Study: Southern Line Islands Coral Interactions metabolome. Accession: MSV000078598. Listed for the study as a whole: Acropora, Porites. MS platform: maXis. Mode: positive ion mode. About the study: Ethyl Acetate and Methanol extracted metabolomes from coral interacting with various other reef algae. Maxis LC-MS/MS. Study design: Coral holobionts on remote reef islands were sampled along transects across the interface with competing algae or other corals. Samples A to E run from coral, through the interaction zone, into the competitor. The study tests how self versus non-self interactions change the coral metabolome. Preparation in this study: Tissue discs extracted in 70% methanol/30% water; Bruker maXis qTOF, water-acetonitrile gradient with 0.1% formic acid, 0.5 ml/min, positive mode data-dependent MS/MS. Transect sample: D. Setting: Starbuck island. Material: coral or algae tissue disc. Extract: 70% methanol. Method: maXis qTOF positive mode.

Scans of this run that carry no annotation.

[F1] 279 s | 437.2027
• '128.019','34'
• '187.001','38'
• '264.910','35'
• '311.873','36'
• '321.385','35'
• '344.117','35'
• '352.314','36'
• '374.180','39'
• '378.140','36'
• '437.197','100'

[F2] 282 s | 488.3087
• '132.104','45'
• '211.149','34'
• '219.168','33'
• '283.080','34'
• '316.955','37'
• '323.329','38'
• '337.248','43'
• '413.274','100'
• '414.276','73'
• '470.281','96'

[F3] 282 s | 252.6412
• '146.069','24'
• '147.116','41'
• '156.981','25'
• '165.900','23'
• '187.960','28'
• '198.932','25'
• '210.002','24'
• '216.944','100'
• '217.938','26'
• '234.949','75'

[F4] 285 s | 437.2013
• '135.049','78'
• '163.107','76'
• '189.092','83'
• '197.098','76'
• '226.070','83'
• '261.871','78'
• '265.961','100'
• '272.128','75'
• '347.863','71'
• '355.881','81'

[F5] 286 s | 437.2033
• '117.093','98'
• '165.047','82'
• '253.158','86'
• '262.013','77'
• '299.110','98'
• '322.385','95'
• '323.902','81'
• '330.317','81'
• '366.877','100'
• '405.353','84'

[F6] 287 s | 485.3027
• '188.108','22'
• '236.132','15'
• '243.173','16'
• '365.845','16'
• '388.854','18'
• '412.281','100'
• '413.282','26'
• '423.815','16'
• '430.294','37'
• '431.299','23'

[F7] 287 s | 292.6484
• '105.069','89'
• '134.945','86'
• '135.118','89'
• '165.029','100'
• '179.068','91'
• '195.103','93'
• '253.133','100'
• '255.157','96'
• '256.010','95'
• '257.991','87'

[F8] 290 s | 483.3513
• '106.061','29'
• '166.128','34'
• '209.131','32'
• '227.172','30'
• '320.238','42'
• '337.249','100'
• '338.247','47'
• '368.832','31'
• '412.281','99'
• '418.371','44'

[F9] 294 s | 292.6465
• '133.065','92'
• '165.088','80'
• '187.094','85'
• '188.032','95'
• '203.109','80'
• '214.147','88'
• '219.924','80'
• '230.935','87'
• '235.109','80'
• '244.145','100'

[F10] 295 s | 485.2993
• '315.967','21'
• '333.871','19'
• '338.250','29'
• '340.912','19'
• '410.732','21'
• '412.284','100'
• '413.288','22'
• '430.301','40'
• '435.710','18'
• '470.294','35'

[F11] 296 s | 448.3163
• '133.101','46'
• '147.117','45'
• '211.147','67'
• '213.166','100'
• '227.157','55'
• '304.181','43'
• '337.253','59'
• '373.702','51'
• '445.273','57'
• '446.280','80'

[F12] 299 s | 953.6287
• '178.120','49'
• '449.296','30'
• '488.221','43'
• '488.304','100'
• '489.305','47'
• '694.799','32'
• '783.334','31'
• '808.596','35'
• '810.833','40'
• '887.131','29'

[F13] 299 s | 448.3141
• '131.086','80'
• '213.164','66'
• '224.127','72'
• '241.970','65'
• '319.240','100'
• '320.195','70'
• '337.247','84'
• '404.012','62'
• '412.286','90'
• '445.287','96'

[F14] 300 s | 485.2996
• '213.193','32'
• '329.731','25'
• '337.252','49'
• '412.285','100'
• '414.283','39'
• '430.292','34'
• '431.304','78'
• '448.299','41'
• '467.280','28'
• '485.303','25'

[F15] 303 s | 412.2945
• '99.012','39'
• '119.088','100'
• '142.134','39'
• '157.151','40'
• '209.132','37'
• '235.744','41'
• '265.189','47'
• '284.102','39'
• '309.890','41'
• '337.240','39'

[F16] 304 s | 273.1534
• '107.086','76'
• '113.988','75'
• '216.101','75'
• '222.140','57'
• '223.168','60'
• '234.112','68'
• '244.132','93'
• '253.139','100'
• '271.184','54'
• '271.317','71'

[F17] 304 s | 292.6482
• '179.104','62'
• '226.122','59'
• '227.154','70'
• '236.147','61'
• '244.138','63'
• '244.167','62'
• '249.177','83'
• '253.141','92'
• '262.140','100'
• '271.137','57'

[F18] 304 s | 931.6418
• '413.281','36'
• '430.294','94'
• '448.306','50'
• '466.319','100'
• '467.323','58'
• '489.272','30'
• '490.289','31'
• '759.712','30'
• '789.344','31'
• '858.916','43'

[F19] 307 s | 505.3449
• '136.122','79'
• '155.077','86'
• '227.094','84'
• '359.387','89'
• '410.063','89'
• '412.040','86'
• '421.323','100'
• '422.222','91'
• '455.217','79'
• '503.479','91'

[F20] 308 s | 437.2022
• '177.162','79'
• '178.005','75'
• '219.062','79'
• '265.115','75'
• '290.920','87'
• '295.196','75'
• '303.119','80'
• '307.844','100'
• '355.106','82'
• '368.878','84'

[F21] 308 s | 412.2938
• '107.088','30'
• '119.085','100'
• '131.082','30'
• '135.081','50'
• '150.138','31'
• '208.106','32'
• '229.913','32'
• '310.883','34'
• '343.066','34'
• '365.929','30'

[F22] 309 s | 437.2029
• '133.085','58'
• '142.994','53'
• '171.121','51'
• '227.055','50'
• '263.729','100'
• '293.093','51'
• '320.840','54'
• '378.186','69'
• '396.244','76'
• '435.266','61'

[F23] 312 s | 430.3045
• '133.102','35'
• '135.082','43'
• '159.116','50'
• '199.144','38'
• '211.148','36'
• '213.164','50'
• '227.143','37'
• '319.240','39'
• '337.252','100'
• '412.282','42'

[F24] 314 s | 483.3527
• '158.083','25'
• '197.133','37'
• '227.142','30'
• '241.163','27'
• '250.181','30'
• '319.241','33'
• '337.254','83'
• '337.302','24'
• '358.946','33'
• '412.286','100'

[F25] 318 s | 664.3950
• '121.037','10'
• '134.998','9'
• '280.085','9'
• '294.915','8'
• '367.289','9'
• '437.194','100'
• '438.197','37'
• '439.200','11'
• '454.160','8'
• '630.623','10'

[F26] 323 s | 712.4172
• '279.110','12'
• '346.981','12'
• '352.807','11'
• '437.192','100'
• '438.199','38'
• '439.261','12'
• '453.152','12'
• '570.108','13'
• '612.779','13'
• '650.069','16'

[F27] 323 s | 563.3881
• '199.947','83'
• '250.177','100'
• '277.173','78'
• '281.095','91'
• '345.984','79'
• '421.830','87'
• '423.450','91'
• '434.050','83'
• '438.223','87'
• '473.803','79'

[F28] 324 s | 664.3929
• '251.221','12'
• '436.209','9'
• '437.193','100'
• '437.261','11'
• '437.410','9'
• '438.194','42'
• '440.204','9'
• '461.874','12'
• '511.798','9'
• '574.784','10'

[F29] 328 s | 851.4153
• '257.982','19'
• '385.267','22'
• '391.208','19'
• '437.190','100'
• '438.196','37'
• '491.127','19'
• '519.031','19'
• '566.933','24'
• '663.703','18'
• '666.907','22'

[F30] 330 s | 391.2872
• '149.024','100'
• '206.951','35'
• '215.089','33'
• '219.104','38'
• '225.113','37'
• '259.868','33'
• '335.903','35'
• '349.915','36'
• '352.893','39'
• '389.249','50'
